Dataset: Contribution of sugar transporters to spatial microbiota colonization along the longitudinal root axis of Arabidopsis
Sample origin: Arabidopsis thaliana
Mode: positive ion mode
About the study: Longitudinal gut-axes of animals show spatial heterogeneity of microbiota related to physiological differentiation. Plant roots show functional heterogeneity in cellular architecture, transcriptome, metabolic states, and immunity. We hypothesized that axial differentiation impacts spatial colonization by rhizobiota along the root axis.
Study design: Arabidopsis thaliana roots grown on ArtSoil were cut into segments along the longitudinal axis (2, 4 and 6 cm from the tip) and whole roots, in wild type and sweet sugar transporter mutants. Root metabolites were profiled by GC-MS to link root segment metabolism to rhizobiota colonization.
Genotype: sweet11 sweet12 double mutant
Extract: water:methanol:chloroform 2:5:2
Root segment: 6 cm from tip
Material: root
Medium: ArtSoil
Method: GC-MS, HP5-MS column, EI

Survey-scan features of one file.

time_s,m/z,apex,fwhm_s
1023,109.1,8.7e3,2
1023,241.1,8.6e3,2
1023,188.1,8.2e3,2
1023,99.0,7.7e3,2
1023,327.2,7.5e3,2
1023,135.1,6.7e3,2
1023,112.1,6.7e3,2
1023,199.1,5.6e3,2
1023,229.1,5.6e3,2
1023,173.0,5.3e3,2
1023,121.1,5.3e3,2
1023,68.1,5.1e3,2
1023,154.1,4.9e3,2
1023,125.1,4.7e3,2
1023,283.1,4.7e3,2
1023,213.1,4.6e3,2
1023,223.2,4.6e3,2
1023,101.0,4.5e3,2
1023,355.3,4.5e3,2
1023,174.1,4.4e3,2
1023,285.2,4.4e3,2
1023,115.0,4.2e3,2
1023,82.0,4.2e3,2
1023,91.0,3.7e3,2
1023,123.1,3.6e3,2
1023,269.1,3.5e3,2
1023,126.0,3.4e3,2
1023,87.0,3.1e3,2
1023,86.0,3.0e3,2
1023,172.1,2.8e3,2
1023,328.2,2.8e3,2
1023,167.1,2.7e3,1
1023,139.0,2.6e3,2
1023,153.0,2.6e3,2
1023,168.1,2.5e3,2
1023,286.2,2.2e3,2
1023,163.1,2.0e3,2
1023,88.0,1.9e3,2
1023,266.2,1.8e3,2
1023,102.0,1.5e3,2
1023,177.0,1.5e3,3
1023,215.1,8.6e3,2
1023,89.0,8.5e3,2
1023,311.2,5.8e3,2
1023,93.0,5.5e3,2
1023,339.2,3.8e3,2
1023,210.2,2.9e3,2
1023,216.1,2.8e3,2
1023,113.0,2.8e3,2
1023,110.1,2.7e3,2
1023,140.0,1.7e3,2
1023,237.1,1.6e3,2
1023,224.1,1.5e3,2
1023,124.0,1.5e3,2
1025,291.1,4.5e3,2
1025,292.1,1.9e3,2
1025,205.0,2.4e3,5
1025,371.1,1.5e3,2
1025,217.1,8.2e3,5
1025,301.0,5.0e3,3
1025,305.1,3.9e3,2
1025,181.0,3.2e3,2
1025,589.2,2.1e3,2
1025,367.0,1.5e3,2
1025,151.0,1.3e3,4
1026,369.1,7.1e3,2
1026,398.1,6.5e3,2
1026,318.1,5.9e3,2
1026,204.1,5.9e3,4
1026,270.1,5.2e3,2
1026,345.1,4.6e3,2
1026,239.0,4.4e3,2
1026,225.0,3.4e3,3
1026,407.1,3.4e3,2
1026,394.1,3.3e3,2
1026,373.1,3.1e3,2
1026,387.1,2.6e3,2
1026,433.2,2.6e3,2
1026,497.1,2.6e3,2
1026,169.0,2.6e3,4
1026,245.1,2.4e3,4
1026,389.1,2.4e3,3
1026,432.2,2.4e3,2
1026,306.1,2.1e3,2
1026,331.1,2.1e3,5
1026,383.1,1.8e3,2
1026,190.0,1.6e3,3
1026,408.0,1.6e3,2
1026,255.1,7.6e3,2
1026,422.1,7.4e3,2
1026,587.3,5.9e3,2
1026,230.1,5.4e3,3
1026,370.1,3.3e3,2
1026,308.0,2.2e3,2
1026,434.1,1.5e3,2
1026,332.1,1.4e3,3
1026,381.0,1.4e3,2
1026,254.0,1.3e3,5
1027,231.0,1.7e3,5
1027,115.1,7.8e3,2
1027,116.0,3.5e3,2
1027,114.0,2.8e3,2
1027,298.0,2.2e3,2
1027,260.1,1.8e3,2
1027,112.0,1.6e3,2
1027,226.0,1.5e3,3
1027,100.0,9.3e3,2
1027,300.1,9.2e3,3
1027,218.1,7.4e3,2
1027,244.1,6.9e3,3
1027,155.0,6.8e3,2
1027,210.1,6.3e3,2
1027,324.1,5.9e3,2
1027,297.1,5.7e3,2
1027,259.1,5.6e3,2
1027,274.1,5.4e3,2
1027,216.1,5.3e3,2
1027,154.0,4.7e3,2
1027,488.2,4.1e3,2
1027,139.0,3.7e3,2
1027,188.0,3.7e3,2
1027,517.2,3.1e3,1
1027,141.0,3.0e3,2
1027,114.1,2.9e3,2
1027,182.0,2.8e3,2
1027,195.0,2.7e3,3
1027,142.0,2.6e3,3
1027,93.0,2.4e3,2
1027,140.0,2.3e3,2
1027,219.0,2.3e3,2
1027,347.1,2.2e3,2
1027,252.1,2.0e3,2
1027,197.0,1.9e3,4
1027,518.3,1.9e3,1
1027,144.0,1.7e3,2
1027,170.0,1.7e3,2
1027,146.0,1.7e3,3
1027,174.0,1.6e3,2
1027,490.2,1.5e3,1
1027,329.0,1.3e3,4
1027,516.3,5.6e3,1
1027,426.2,4.2e3,2
1027,346.1,3.7e3,2
1027,253.0,3.1e3,4
1027,258.0,3.0e3,2
1027,531.3,2.7e3,2
1027,179.0,2.6e3,2
1027,232.1,2.6e3,2
1027,172.0,2.2e3,2
1027,102.0,2.1e3,2
1027,167.0,2.1e3,2
1027,275.1,1.7e3,2
1027,284.0,1.7e3,2
1027,302.0,1.5e3,4
1031,365.1,2.1e3,2
1032,334.1,9.3e3,2
1032,394.2,4.0e3,2
1032,221.0,2.2e3,3
1032,173.0,2.0e3,2
1032,335.1,4.9e3,2
1032,172.1,4.8e3,2
1032,189.0,3.2e3,2
1032,364.1,2.4e3,2
1032,305.1,2.3e3,2
1032,393.1,2.3e3,2
1032,235.1,2.1e3,2
1032,395.1,1.8e3,2
1032,306.1,1.5e3,2
1032,205.0,1.3e3,4
1032,277.1,1.4e3,2
1032,331.1,1.4e3,3
1032,66.9,1.5e3,37
1033,233.0,1.5e3,3
1036,253.0,3.4e3,3
1037,295.1,2.4e3,2
1037,429.1,1.0e4,2
1037,430.1,5.2e3,2
1037,326.9,1.4e3,2
1037,355.1,1.0e4,2
1037,281.0,8.1e3,2
1037,221.1,7.7e3,2
1037,431.1,3.1e3,2
1037,267.0,1.7e3,2
1038,341.0,2.8e3,3
1039,144.0,1.9e3,2
1039,174.0,1.5e3,2
1039,70.0,2.5e3,2
1040,284.2,5.8e3,2
1040,152.1,2.5e3,2
1040,123.0,1.5e3,2
1042,331.1,1.9e3,3
1042,361.1,3.1e3,2
1042,243.0,1.5e3,1
1043,206.0,1.3e3,3
1043,396.1,1.5e3,2
1043,368.1,2.5e3,2
1043,101.0,1.7e3,3
1043,117.0,6.7e3,2
1043,116.1,3.3e3,2
1043,100.0,1.6e3,3
1043,118.0,1.3e3,2
1044,161.0,1.8e3,2
1045,71.1,3.1e3,2
1045,85.1,2.8e3,2
1045,99.0,1.6e3,2
1054,98.0,3.4e3,2
1054,85.0,1.9e3,2
1054,194.0,1.6e3,2
1055,154.0,1.4e3,2
1056,128.0,1.4e3,3
1057,253.0,2.7e3,4
1057,290.1,6.6e3,3
1057,205.0,2.6e3,3
1057,342.1,3.6e3,2
1057,156.0,2.0e3,3
1058,319.1,2.6e3,3
1059,131.0,6.8e3,3
1059,132.0,1.4e3,3
1061,221.1,4.9e3,2
1061,295.0,2.4e3,2
1061,369.0,1.3e3,2
1063,245.0,1.7e3,2
1063,319.1,1.3e3,3
1067,355.2,2.3e3,2
1068,204.1,5.2e3,2
1069,203.0,1.6e3,3
1069,315.1,9.0e3,2
1069,459.1,1.4e3,2
1070,299.0,8.6e3,3
1070,218.0,2.6e3,3
1070,217.1,8.1e3,3
1070,129.0,3.1e3,4
1070,357.1,2.5e3,2
1070,247.1,2.2e3,2
1070,160.0,1.9e3,2
1070,387.1,6.7e3,2
1070,301.0,1.5e3,2
1070,157.0,1.8e3,3
1070,331.0,1.5e3,3
1074,218.0,2.8e3,3
1074,116.0,1.9e3,2
1075,230.0,1.7e3,2
1075,89.0,1.3e3,3
1075,217.1,8.4e3,3
1075,247.1,6.4e3,2
1075,315.1,5.8e3,2
1075,160.1,5.6e3,2
1075,357.1,5.5e3,2
1075,157.0,3.0e3,2
1075,331.1,3.0e3,2
1075,161.0,3.0e3,2
1075,130.0,2.4e3,3
1075,101.0,2.3e3,2
1075,314.0,2.1e3,2
1075,471.2,2.0e3,2
1075,210.9,1.5e3,2
1075,129.0,5.4e3,2
1075,204.0,3.5e3,2
1075,316.1,2.1e3,2
1075,105.0,1.4e3,4
1075,231.0,1.3e3,2
1075,203.0,2.0e3,2
1081,417.2,2.4e3,2
1081,285.2,1.7e3,2
1081,489.2,1.4e3,1
1081,205.0,2.3e3,2
1081,245.0,2.1e3,2
1081,267.0,1.4e3,3
1081,135.0,1.4e3,7
1082,315.1,2.1e3,3
1083,299.0,4.6e3,3
1083,247.0,1.5e3,2
1083,387.1,3.7e3,2
1083,357.0,1.4e3,2
1085,71.1,3.2e3,2
1085,85.0,2.7e3,2
1085,99.0,1.4e3,2
1085,113.0,1.3e3,4
1087,129.0,4.4e3,2
1087,70.0,1.6e3,4
1090,204.1,5.2e3,2
1090,292.1,2.3e3,2
1090,219.0,1.9e3,3
1090,206.0,1.4e3,2
1091,305.1,1.7e3,2
1091,375.1,1.5e3,2
1092,239.2,4.3e3,2
1094,429.1,1.0e4,2
1094,503.1,5.8e3,2
1094,341.0,4.5e3,2
1094,295.1,3.7e3,2
1094,431.1,3.3e3,2
1094,267.0,2.5e3,2
1094,326.9,1.9e3,3
1094,415.0,1.8e3,2
1094,433.1,1.7e3,2
1094,400.9,1.7e3,2
1094,369.1,1.5e3,2
1094,324.9,1.4e3,2
1094,505.1,2.1e3,2
1094,206.0,1.5e3,3
1095,305.1,2.2e3,2
1095,189.0,2.1e3,2
1095,126.0,1.6e3,15
1095,97.0,1.5e3,8
1095,217.1,1.0e4,3
1095,191.0,9.5e3,3
1095,103.0,4.9e3,3
1095,205.1,4.8e3,3
1095,307.1,3.4e3,2
1095,262.1,2.8e3,2
1095,421.2,2.5e3,2
1095,156.9,1.5e3,3
1095,169.0,1.5e3,3
1095,331.1,6.0e3,2
1095,204.1,5.0e3,3
1095,319.1,3.4e3,2
1095,259.1,2.7e3,2
1095,192.0,2.5e3,3
1095,84.0,1.4e3,4
1095,218.0,3.0e3,4
1102,117.0,3.7e3,2
1102,369.3,2.8e3,2
1102,145.0,1.6e3,2
1102,132.0,2.4e3,2
1105,307.1,1.5e3,2
1105,262.0,1.5e3,2
1109,182.0,1.3e3,2
1109,71.0,1.5e3,2
1111,169.0,1.4e3,2
1111,197.0,2.7e3,2
1111,331.1,2.2e3,2
1111,233.0,1.4e3,2
1111,270.1,1.3e3,2
1112,87.0,1.4e3,2
1113,66.9,1.4e3,28
1113,246.1,1.4e3,2
1113,219.0,1.3e3,3
1113,343.1,1.4e3,2
1113,192.0,1.4e3,4
1113,315.1,9.6e3,2
1113,305.1,1.3e3,2
1113,299.0,8.4e3,2
1113,387.1,4.5e3,2
1114,389.1,2.2e3,2
1114,243.0,1.3e3,2
1116,91.0,1.9e3,3
1117,204.0,3.4e3,13
1117,157.0,1.4e3,3
1117,222.0,1.3e3,2
1118,295.1,2.3e3,2
1118,355.0,1.5e3,3
1118,369.0,1.4e3,2
1118,221.1,4.5e3,2
1120,218.1,2.6e3,3
1122,245.0,1.3e3,2
1122,133.9,1.4e3,16
1123,85.0,1.8e3,2
1123,71.0,2.6e3,2
1123,97.0,1.7e3,3
1126,361.1,1.9e3,3
1126,430.2,4.6e3,2
1126,360.1,4.3e3,2
1126,205.1,3.8e3,2
1126,245.0,2.2e3,2
1127,520.2,2.3e3,2
1135,131.0,6.1e3,3
1136,211.1,1.4e3,2
1137,361.1,2.2e3,2
1141,206.1,2.0e3,2
1142,130.0,2.6e3,4
1142,231.0,2.4e3,2
1142,115.0,1.9e3,5
1142,273.1,5.6e3,2
1142,363.2,5.3e3,2
1142,319.1,3.0e3,2
1142,157.0,2.5e3,2
1142,245.1,2.1e3,2
1142,229.0,1.8e3,2
1142,143.0,1.7e3,4
1142,155.0,1.6e3,2
1142,117.0,6.2e3,4
1142,383.3,3.0e3,1
1142,219.0,2.1e3,2
1142,183.0,1.9e3,2
1142,257.0,1.9e3,2
1142,274.1,1.9e3,2
1142,247.0,1.4e3,2
1143,232.0,1.4e3,3
1144,101.0,1.3e3,9
1144,116.0,2.1e3,2
1144,161.0,1.6e3,2
1146,169.0,7.6e3,2
1146,103.0,7.4e3,2
1146,156.1,2.8e3,2
1146,82.0,2.1e3,2
1146,246.0,1.4e3,2
1146,192.0,1.4e3,9
1146,271.1,7.2e3,2
1146,129.0,6.7e3,2
